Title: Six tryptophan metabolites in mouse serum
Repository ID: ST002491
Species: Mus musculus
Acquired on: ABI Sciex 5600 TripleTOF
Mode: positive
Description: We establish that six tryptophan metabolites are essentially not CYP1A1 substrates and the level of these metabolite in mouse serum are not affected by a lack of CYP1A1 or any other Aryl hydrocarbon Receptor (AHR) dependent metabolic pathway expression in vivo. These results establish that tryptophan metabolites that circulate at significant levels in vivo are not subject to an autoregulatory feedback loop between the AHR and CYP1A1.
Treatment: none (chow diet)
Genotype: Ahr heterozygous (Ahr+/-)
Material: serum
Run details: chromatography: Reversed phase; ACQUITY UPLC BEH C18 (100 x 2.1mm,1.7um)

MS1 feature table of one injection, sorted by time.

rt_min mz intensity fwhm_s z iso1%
4.45 292.1041 5.2e1 16 - -
4.49 173.0804 1.6e3 10 - -
4.49 201.1093 7.7e2 10 - -
4.53 182.0789 1.1e3 8 - -
4.53 213.1093 5.3e2 10 - -
4.53 160.0965 5.2e2 10 - -
4.53 291.1418 2.4e2 18 - -
4.53 218.9695 1.9e2 13 - -
4.53 155.1067 1.6e2 36 - -
4.53 257.1474 8.1e1 18 - -
4.58 181.0841 3.7e2 10 - -
4.58 159.9632 8.9e1 70 - -
4.62 365.0848 1.3e3 10 1 17
4.62 211.0936 9.9e2 10 - -
4.62 153.0909 5.8e2 10 - -
4.62 310.1165 3.0e2 10 - -
4.62 227.1316 1.4e2 23 - -
4.62 285.0973 1.4e2 34 - -
4.62 156.9622 1.1e2 28 - -
4.62 430.1443 1.1e2 28 - -
4.62 225.1101 1.1e2 18 - -
4.62 121.0642 8.8e1 26 - -
4.66 287.1611 2.1e3 8 - -
4.66 173.0805 7.6e2 10 - -
4.66 309.2011 2.2e2 23 - -
4.66 403.1635 1.0e2 13 - -
4.71 283.1753 1.7e3 8 - -
4.71 390.1869 5.1e2 16 - -
4.71 231.1209 3.4e2 10 - -
4.75 385.6105 6.1e2 18 2 46
4.75 325.0922 2.7e2 21 - -
4.75 225.0732 2.3e2 13 - -
4.79 318.1535 5.7e2 31 - -
4.79 318.9859 3.2e2 10 - -
4.79 365.1803 3.1e2 8 - -
4.79 301.1394 1.6e2 44 - -
4.79 245.0801 7.7e1 18 - -
4.79 127.0381 6.2e1 26 - -
4.84 274.1111 5.3e2 10 - -
4.84 182.0791 4.5e2 8 - -
